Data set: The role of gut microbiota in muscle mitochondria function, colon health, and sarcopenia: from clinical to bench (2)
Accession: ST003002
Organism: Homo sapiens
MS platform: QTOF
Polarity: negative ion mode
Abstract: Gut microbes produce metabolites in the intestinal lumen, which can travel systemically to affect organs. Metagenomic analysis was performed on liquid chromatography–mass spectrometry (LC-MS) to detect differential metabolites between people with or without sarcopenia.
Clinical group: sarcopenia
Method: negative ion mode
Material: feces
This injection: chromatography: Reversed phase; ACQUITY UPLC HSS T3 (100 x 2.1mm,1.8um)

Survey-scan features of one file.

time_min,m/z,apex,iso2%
11.59,770.861,4.4e2,-
11.59,197.962,2.4e2,-
11.61,114.990,3.6e2,-
11.66,634.888,5.4e2,-
11.67,103.977,3.7e2,-
11.68,520.908,9.8e2,-
11.68,190.944,2.9e2,-
11.70,500.912,4.9e2,-
11.71,381.172,4.1e2,-
11.74,786.839,3.2e2,-
11.75,162.914,2.8e2,-
11.76,112.933,2.9e2,-
11.76,249.963,5.0e2,-
11.77,160.939,3.3e2,-
11.79,514.891,1.2e3,-
11.79,983.988,2.6e2,-
11.81,190.944,3.5e2,-
11.84,162.914,2.8e2,-
11.86,529.866,6.7e2,-
11.86,174.967,3.9e2,-
11.88,955.966,2.8e2,-
11.89,364.938,6.6e2,-
11.90,363.941,8.4e2,-
11.91,307.263,5.9e2,-
11.92,284.931,6.9e2,-
11.95,268.953,8.9e2,-
11.95,786.838,3.1e2,-
11.96,110.984,1.0e3,-
11.96,269.248,1.0e3,-
11.96,650.865,5.8e2,-
12.00,60.988,5.4e2,-
12.01,190.944,3.4e2,-
12.01,226.977,8.5e2,-
12.06,84.939,4.7e2,-
12.07,197.962,9.2e2,-
12.07,103.977,8.3e2,-
12.07,119.947,7.4e2,-
12.07,156.944,7.3e2,-
12.07,97.931,5.9e2,-
12.07,485.281,5.1e2,-
12.08,307.263,5.3e2,-
12.08,248.900,3.8e2,-
12.09,276.990,3.3e2,-
12.10,363.250,1.1e3,-
12.10,431.352,6.7e2,-
12.10,138.019,4.6e2,-
12.10,493.291,1.1e3,-
12.10,255.232,7.4e2,-
12.10,467.277,7.1e2,-
12.10,351.250,6.3e2,-
12.12,269.248,1.1e3,-
12.12,365.031,1.0e3,-
12.12,509.286,6.8e2,-
12.12,86.929,6.1e2,-
12.12,181.072,3.7e2,-
12.12,469.291,3.2e2,-
12.13,395.274,1.0e3,-
12.14,538.995,4.7e2,-
12.14,458.992,2.4e2,-
12.15,346.010,9.1e2,-
12.15,599.005,8.5e2,-
12.15,756.993,5.8e2,-
12.15,412.985,2.9e2,-
12.15,361.988,7.5e2,-
12.15,334.975,6.8e2,-
12.15,774.968,4.4e2,-
12.15,618.973,3.4e2,-
12.16,848.956,1.2e3,-
12.16,174.993,9.0e2,-
12.16,694.960,6.4e2,-
12.16,710.938,6.2e2,-
12.16,866.928,4.9e2,-
12.16,428.962,3.9e2,-
12.16,634.951,3.7e2,-
12.17,156.982,1.0e3,-
12.17,554.945,9.6e2,-
12.17,790.944,9.3e2,-
12.17,792.939,5.6e2,-
12.17,568.926,5.6e2,-
12.17,350.947,5.1e2,-
12.17,396.958,4.7e2,-
12.17,652.924,3.9e2,-
12.17,476.963,3.8e2,-
12.17,570.921,3.7e2,-
12.17,930.962,3.5e2,-
12.18,632.955,9.7e2,-
12.18,474.967,8.9e2,-
12.18,414.929,7.0e2,-
12.18,131.973,6.7e2,-
12.18,238.969,6.2e2,-
12.18,129.024,4.2e2,-
12.18,352.941,4.1e2,-
12.18,190.984,3.9e2,-
12.18,726.912,3.5e2,-
12.19,368.922,8.9e2,-
12.19,370.919,7.6e2,-
12.19,388.888,5.3e2,-
12.19,650.929,4.4e2,-
12.19,981.015,4.4e2,-
12.19,177.957,3.9e2,-
